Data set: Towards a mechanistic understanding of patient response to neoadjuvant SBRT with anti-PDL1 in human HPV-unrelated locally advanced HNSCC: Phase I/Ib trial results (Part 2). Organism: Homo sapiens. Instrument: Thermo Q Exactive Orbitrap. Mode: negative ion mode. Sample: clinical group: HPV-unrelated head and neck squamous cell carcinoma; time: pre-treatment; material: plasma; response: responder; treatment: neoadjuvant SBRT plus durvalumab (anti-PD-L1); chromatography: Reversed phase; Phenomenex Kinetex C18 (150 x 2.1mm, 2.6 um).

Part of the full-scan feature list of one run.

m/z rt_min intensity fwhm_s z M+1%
234.976 1.79 7.0e4 4 - -
141.091 1.79 6.8e4 2 - -
175.079 1.79 5.3e4 4 - -
235.973 1.79 4.1e4 19 - -
160.938 1.79 4.0e4 4 - -
93.000 1.79 2.5e4 5 - -
341.003 1.79 2.5e4 4 - -
197.020 1.79 2.5e4 2 - -
169.122 1.79 1.6e4 6 - -
84.020 1.79 1.3e4 7 - -
288.182 1.79 1.1e4 7 - -
221.067 1.80 1.6e5 5 - -
345.050 1.80 1.3e5 7 1 13
252.100 1.80 1.2e5 1 - -
225.113 1.80 1.1e5 2 - -
435.146 1.80 1.1e5 1 - -
255.233 1.80 9.3e4 29 - -
363.061 1.80 7.7e4 3 - -
267.073 1.80 7.7e4 4 - -
300.043 1.80 7.6e4 3 - -
591.319 1.80 7.6e4 2 - -
160.935 1.80 6.4e4 5 - -
115.919 1.80 6.2e4 7 - -
100.932 1.80 5.7e4 2 - -
301.041 1.80 5.2e4 3 - -
359.066 1.80 5.2e4 8 - -
353.032 1.80 5.1e4 3 - -
273.171 1.80 4.3e4 2 - -
144.922 1.80 4.2e4 6 - -
201.025 1.80 3.6e4 22 - -
168.102 1.80 3.4e4 2 - -
287.150 1.80 3.2e4 3 - -
223.101 1.80 2.9e4 2 - -
197.118 1.80 2.8e4 7 - -
283.155 1.80 2.7e4 7 - -
163.951 1.80 2.6e4 41 - -
217.144 1.80 2.5e4 6 - -
237.076 1.80 2.4e4 6 - -
471.242 1.80 2.4e4 2 - -
209.085 1.80 2.4e4 5 - -
76.968 1.80 2.3e4 5 - -
339.003 1.80 2.3e4 3 - -
329.109 1.80 2.2e4 5 - -
99.924 1.80 2.2e4 7 - -
265.093 1.80 2.2e4 6 - -
302.073 1.80 2.2e4 6 - -
611.380 1.80 2.1e4 3 - -
307.053 1.80 2.0e4 4 - -
313.166 1.80 1.9e4 7 - -
136.039 1.80 1.9e4 8 - -
196.842 1.80 1.9e4 6 - -
281.088 1.80 1.6e4 5 - -
355.028 1.80 1.6e4 2 - -
305.033 1.80 1.5e4 7 - -
125.054 1.80 1.4e4 6 - -
135.970 1.80 1.4e4 7 - -
152.967 1.80 1.4e4 5 - -
208.939 1.80 1.4e4 3 - -
159.938 1.80 1.4e4 6 - -
180.972 1.80 1.3e4 6 - -
279.048 1.80 1.3e4 3 - -
222.066 1.80 1.2e4 2 - -
80.024 1.80 1.1e4 7 - -
198.839 1.80 1.1e4 3 - -
227.129 1.81 1.5e5 4 1 13
564.331 1.81 8.9e4 6 1 28
498.289 1.81 6.1e4 2 1 36
211.097 1.81 5.3e4 4 - -
377.022 1.81 5.1e4 3 - -
443.141 1.81 5.1e4 5 1 25
276.054 1.81 4.1e4 5 - -
590.346 1.81 3.4e4 8 1 43
231.160 1.81 3.2e4 4 - -
342.000 1.81 3.2e4 4 - -
347.163 1.81 2.3e4 2 - -
399.919 1.81 2.0e4 3 - -
311.150 1.81 1.7e4 4 - -
251.113 1.81 1.6e4 6 - -
255.088 1.81 1.5e4 3 - -
307.065 1.81 1.4e4 3 - -
359.171 1.81 1.3e4 2 - -
245.176 1.81 1.2e4 8 - -
427.216 1.81 7.0e4 2 - -
609.259 1.81 3.5e4 2 - -
220.941 1.82 1.4e5 2 - -
222.938 1.82 8.9e4 1 - -
153.055 1.82 3.5e4 2 - -
165.091 1.82 2.4e4 3 - -
295.155 1.82 2.2e4 3 - -
237.113 1.82 2.2e4 3 - -
302.197 1.82 1.3e4 8 - -
244.908 1.83 1.3e5 2 - -
246.905 1.83 1.3e5 2 - -
136.016 1.83 1.6e4 2 - -
207.066 1.83 1.5e4 2 - -
261.026 1.83 1.0e4 2 - -
136.890 1.84 1.7e5 5 - -
188.071 1.84 1.3e5 2 - -
197.807 1.84 5.5e4 7 - -
135.894 1.84 5.4e4 5 - -
195.810 1.84 4.8e4 5 - -
151.039 1.84 4.5e4 4 - -
208.109 1.84 3.9e4 10 - -
167.107 1.84 3.5e4 2 - -
132.899 1.84 2.8e4 5 - -
153.867 1.84 2.7e4 6 - -
267.124 1.84 2.2e4 2 - -
137.891 1.84 2.2e4 4 - -
287.186 1.84 2.1e4 3 - -
92.926 1.84 2.1e4 8 - -
155.865 1.84 2.0e4 6 - -
160.910 1.84 1.9e4 6 - -
158.911 1.84 1.7e4 10 - -
209.102 1.84 1.6e4 8 - -
278.051 1.84 1.5e4 3 - -
205.107 1.84 1.5e4 7 - -
115.002 1.84 1.3e4 7 - -
335.021 1.84 1.2e4 4 - -
716.266 1.84 1.1e4 5 - -
187.133 1.84 1.5e5 3 - -
149.060 1.84 8.8e4 4 - -
395.190 1.84 8.4e4 2 - -
578.346 1.84 4.1e4 7 - -
199.804 1.84 2.4e4 7 - -
174.066 1.84 8.5e3 3 - -
290.197 1.85 1.2e5 2 - -
251.129 1.85 8.3e4 2 - -
304.213 1.85 6.5e4 2 - -
272.187 1.85 4.2e4 2 - -
213.149 1.85 3.8e4 4 - -
209.081 1.85 2.4e4 3 - -
608.318 1.85 2.1e4 4 - -
134.024 1.85 1.4e4 3 - -
532.298 1.86 1.5e4 3 - -
209.118 1.86 1.2e4 7 - -
167.070 1.86 7.1e3 2 - -
165.040 1.87 1.5e5 2 - -
225.062 1.87 5.7e4 1 - -
583.256 1.87 5.0e4 2 - -
222.120 1.87 3.8e4 10 - -
182.988 1.87 2.6e4 4 - -
208.105 1.87 1.8e4 9 - -
283.104 1.88 7.4e4 9 - -
169.122 1.88 4.1e4 2 - -
297.119 1.88 3.7e4 8 - -
253.144 1.88 3.6e4 8 - -
127.112 1.88 1.7e4 7 - -
301.202 1.88 1.5e4 8 - -
313.114 1.88 1.0e4 4 - -
237.098 1.89 1.0e5 10 - -
747.566 1.89 9.6e4 9 - -
278.153 1.89 7.3e4 1 - -
163.075 1.89 7.3e4 1 - -
254.176 1.89 5.9e4 2 - -
161.099 1.89 5.8e4 9 - -
558.333 1.89 4.1e4 8 - -
225.149 1.89 3.9e4 2 - -
227.165 1.89 3.6e4 2 - -
223.028 1.89 3.2e4 2 - -
295.086 1.89 3.0e4 11 - -
604.362 1.89 2.1e4 8 - -
329.233 1.89 2.0e4 2 - -
378.241 1.89 1.7e4 11 - -
636.349 1.89 1.7e4 8 - -
297.171 1.89 1.7e4 10 - -
857.675 1.89 1.6e4 7 1 55
419.151 1.89 1.6e4 10 - -
560.330 1.89 1.2e4 6 - -
800.545 1.89 1.2e4 12 - -
189.094 1.89 1.1e4 6 - -
226.145 1.89 1.1e4 2 - -
259.191 1.89 9.6e3 5 - -
380.257 1.89 8.4e3 4 - -
172.957 1.89 8.1e3 4 - -
325.166 1.89 3.2e4 3 - -
534.984 1.90 1.1e5 1 - -
407.208 1.90 1.0e5 1 - -
421.223 1.90 5.5e4 1 - -
281.176 1.90 1.1e4 2 - -
255.114 1.90 1.0e4 2 - -
850.560 1.90 9.2e3 7 - -
566.347 1.91 1.4e5 3 1 29
240.160 1.91 1.3e5 4 1 13
138.018 1.91 9.5e4 3 - -
580.362 1.91 8.3e4 4 1 28
201.149 1.91 7.1e4 2 - -
263.129 1.91 7.0e4 2 - -
315.181 1.91 3.3e4 2 - -
392.977 1.91 2.2e4 2 - -
852.576 1.91 1.3e4 10 - -
559.337 1.91 1.0e4 5 - -
293.140 1.91 8.1e3 2 - -
235.082 1.92 5.3e4 2 - -
135.944 1.92 3.7e4 7 - -
307.158 1.92 2.0e4 1 - -
745.550 1.92 2.0e4 10 1 52
299.186 1.92 1.8e4 9 - -
759.566 1.92 1.3e4 7 - -
389.275 1.92 1.2e4 13 - -
244.138 1.92 9.6e3 3 - -
788.545 1.92 7.7e3 10 - -
443.196 1.92 7.6e3 9 - -
832.600 1.92 7.3e3 10 - -
585.352 1.92 7.1e3 3 - -
313.202 1.92 6.9e3 7 - -
773.582 1.92 5.7e3 8 - -
802.561 1.93 1.1e5 13 - -
150.001 1.93 8.4e4 3 - -
595.289 1.93 8.1e4 2 - -
453.271 1.93 6.4e4 24 1 27
826.561 1.93 6.2e4 13 1 54
804.575 1.93 5.2e4 13 1 46
219.105 1.93 4.8e4 2 - -
830.592 1.93 4.6e4 13 - -
761.582 1.93 4.5e4 8 1 45
556.324 1.93 4.3e4 3 - -
748.569 1.93 3.9e4 10 1 28
840.576 1.93 3.2e4 13 1 56
817.580 1.93 3.1e4 8 - -
818.591 1.93 2.8e4 8 1 48
570.341 1.93 2.6e4 2 - -
429.180 1.93 2.4e4 10 1 30
844.607 1.93 2.3e4 16 1 50
211.133 1.93 1.9e4 6 - -
842.590 1.93 1.8e4 14 1 43
79.955 1.93 1.6e4 3 - -
241.181 1.93 1.4e4 3 - -
775.598 1.93 1.4e4 7 1 47
137.939 1.93 1.4e4 7 - -
168.029 1.93 1.2e4 4 - -
855.596 1.93 1.2e4 13 - -
281.248 1.93 1.1e4 11 - -
125.096 1.93 9.3e3 4 - -
864.575 1.93 7.8e3 9 - -
444.143 1.93 7.4e3 9 - -
793.536 1.93 6.3e3 9 - -
814.560 1.93 5.9e3 5 - -
351.203 1.94 1.6e5 11 1 18
239.067 1.94 6.6e4 2 - -
365.164 1.94 6.4e4 15 1 26
256.192 1.94 6.1e4 2 - -
357.123 1.94 2.7e4 10 - -
407.265 1.94 1.2e4 13 - -
371.138 1.94 1.1e4 11 - -
868.608 1.94 1.1e4 12 - -
733.551 1.94 1.1e4 10 - -
789.613 1.94 1.0e4 5 - -
737.538 1.94 8.9e3 6 - -
216.853 1.94 6.8e3 4 - -
329.288 1.94 6.7e3 7 - -
141.066 1.94 5.8e3 3 - -
287.223 1.94 9.1e3 5 - -
129.091 1.95 1.6e5 3 1 7
309.174 1.95 1.4e5 2 - -
255.160 1.95 8.1e4 3 1 16
279.164 1.95 5.2e4 4 - -
290.197 1.95 4.1e4 2 - -
272.187 1.95 2.7e4 2 - -
286.202 1.95 2.4e4 2 - -
323.190 1.95 1.4e4 2 - -
421.148 1.95 5.4e3 5 - -
530.302 1.96 1.7e5 4 1 23
480.309 1.96 1.2e5 5 1 26
305.215 1.96 9.8e4 2 1 19
141.091 1.96 8.6e4 2 - -
557.321 1.96 4.7e4 6 - -
283.191 1.96 4.7e4 7 - -
299.198 1.96 4.6e4 2 - -
152.034 1.96 3.8e4 2 - -
269.176 1.96 2.6e4 9 - -
223.133 1.96 2.5e4 2 - -
112.987 1.96 2.4e4 8 - -
608.318 1.96 2.3e4 4 1 28
457.236 1.96 1.5e4 2 - -
622.334 1.96 1.4e4 2 - -
377.290 1.96 1.1e4 13 - -
353.200 1.97 9.7e4 2 - -
215.165 1.97 9.1e4 2 - -
593.335 1.97 5.8e4 2 1 33
612.261 1.97 2.2e4 4 1 46
433.236 1.97 2.2e4 2 - -
183.010 1.97 1.1e4 4 - -
403.288 1.97 9.2e3 11 - -
329.197 1.97 7.3e3 2 - -
263.165 1.97 6.4e3 2 - -
417.267 1.97 6.2e3 4 - -
199.133 1.98 1.1e5 4 1 13
591.319 1.98 2.8e4 2 - -
383.175 1.98 8.0e3 9 - -
307.195 1.99 3.5e4 2 - -
177.091 1.99 2.8e4 3 - -
367.215 1.99 1.3e4 3 - -
269.212 1.99 7.1e3 2 - -
446.170 1.99 5.7e3 4 - -
858.678 1.99 5.3e3 4 - -
313.120 1.99 4.5e3 2 - -
270.208 1.99 8.7e4 2 - -
257.176 1.99 7.7e4 3 1 12
599.321 1.99 5.3e4 2 - -
201.149 1.99 4.9e4 3 - -
285.207 1.99 1.6e4 6 - -
284.195 1.99 9.7e3 6 - -
311.186 1.99 8.8e3 2 - -
556.318 2.02 2.9e4 3 - -
719.535 2.02 1.3e4 11 - -
583.337 2.02 1.1e4 3 - -
391.289 2.02 9.5e3 9 - -
343.213 2.02 8.1e3 3 - -
558.315 2.02 7.2e3 2 - -
776.600 2.02 5.2e3 3 - -
803.564 2.03 5.0e4 14 - -
229.181 2.03 3.2e4 2 - -
167.107 2.03 3.1e4 3 - -
366.221 2.03 2.4e4 5 - -
193.086 2.03 2.3e4 3 - -
316.739 2.03 2.1e4 5 - -
831.596 2.03 2.1e4 14 - -
854.591 2.03 2.1e4 14 - -
411.170 2.03 2.0e4 14 - -
268.192 2.03 1.6e4 5 - -
425.185 2.03 1.5e4 11 - -
341.174 2.03 1.4e4 5 - -
443.242 2.03 1.4e4 14 - -
468.289 2.03 1.4e4 13 - -
829.579 2.03 1.3e4 14 - -
193.072 2.03 1.2e4 5 - -
377.301 2.03 1.2e4 12 - -
155.107 2.03 1.1e4 2 - -
281.176 2.03 1.1e4 5 - -
192.077 2.03 9.7e3 3 - -
226.109 2.03 9.3e3 2 - -
367.261 2.03 8.0e3 9 - -
139.061 2.03 7.4e3 3 - -
449.294 2.03 6.8e3 4 - -
103.002 2.03 6.8e3 5 - -
366.268 2.03 6.2e3 4 - -
213.149 2.04 5.8e4 6 1 14
792.532 2.04 1.2e4 6 - -
806.583 2.04 6.6e3 4 - -
239.059 2.04 1.8e5 2 - -
405.268 2.04 2.4e4 3 - -
128.011 2.04 1.3e4 3 - -
271.191 2.06 2.7e4 2 - -
293.176 2.07 1.2e5 2 - -
282.207 2.07 5.6e4 3 - -
114.008 2.07 2.2e4 2 - -
191.093 2.07 1.7e4 7 - -
283.109 2.07 1.5e4 3 - -
230.104 2.07 1.3e4 5 - -
203.093 2.07 1.2e4 6 - -
391.306 2.07 1.1e4 13 - -
255.100 2.07 9.8e3 4 - -
202.109 2.07 9.7e3 3 - -
149.054 2.07 9.2e3 3 - -
128.011 2.08 5.4e4 2 - -
214.109 2.08 9.6e3 6 - -
227.165 2.09 9.8e4 2 - -
473.218 2.10 8.8e4 1 1 25
459.202 2.10 7.7e4 1 1 27
166.061 2.10 1.3e4 7 - -
114.008 2.11 4.9e4 3 - -
169.122 2.12 6.2e4 2 - -
99.006 2.12 2.2e4 2 - -
224.094 2.12 2.0e4 5 - -
149.082 2.12 1.5e4 6 - -
243.100 2.12 1.5e4 6 - -
121.998 2.16 1.5e5 18 - -
98.035 2.16 1.3e5 19 - -
107.995 2.16 8.1e4 16 - -
99.990 2.16 7.7e4 13 - -
154.025 2.16 2.4e4 6 - -
253.048 2.16 2.4e4 5 - -
140.009 2.16 6.6e4 16 - -
311.223 2.16 5.4e4 2 - -
85.003 2.16 5.3e4 18 - -
72.992 2.16 4.3e4 21 - -
268.059 2.16 3.0e4 4 - -
112.014 2.16 3.0e4 6 - -
164.057 2.16 2.8e4 5 - -
114.018 2.16 2.5e4 5 - -
178.025 2.16 2.1e4 3 - -
256.059 2.16 2.0e4 4 - -
112.003 2.16 2.0e4 5 - -
205.036 2.16 1.9e4 5 - -
278.079 2.16 1.9e4 3 - -
126.030 2.18 8.1e4 15 - -
167.020 2.18 6.6e4 16 - -
75.007 2.18 6.2e4 15 - -
109.022 2.18 6.0e4 16 - -
119.007 2.18 4.5e4 12 - -
137.009 2.18 3.8e4 18 - -
206.031 2.18 3.7e4 10 - -
114.030 2.18 2.8e4 4 - -
141.029 2.18 2.4e4 7 - -
135.019 2.19 1.3e5 20 - -
154.027 2.19 1.3e5 5 - -
162.030 2.19 1.2e5 20 - -
114.008 2.19 1.2e5 5 - -
183.138 2.19 7.1e4 1 - -
125.017 2.19 5.5e4 18 - -
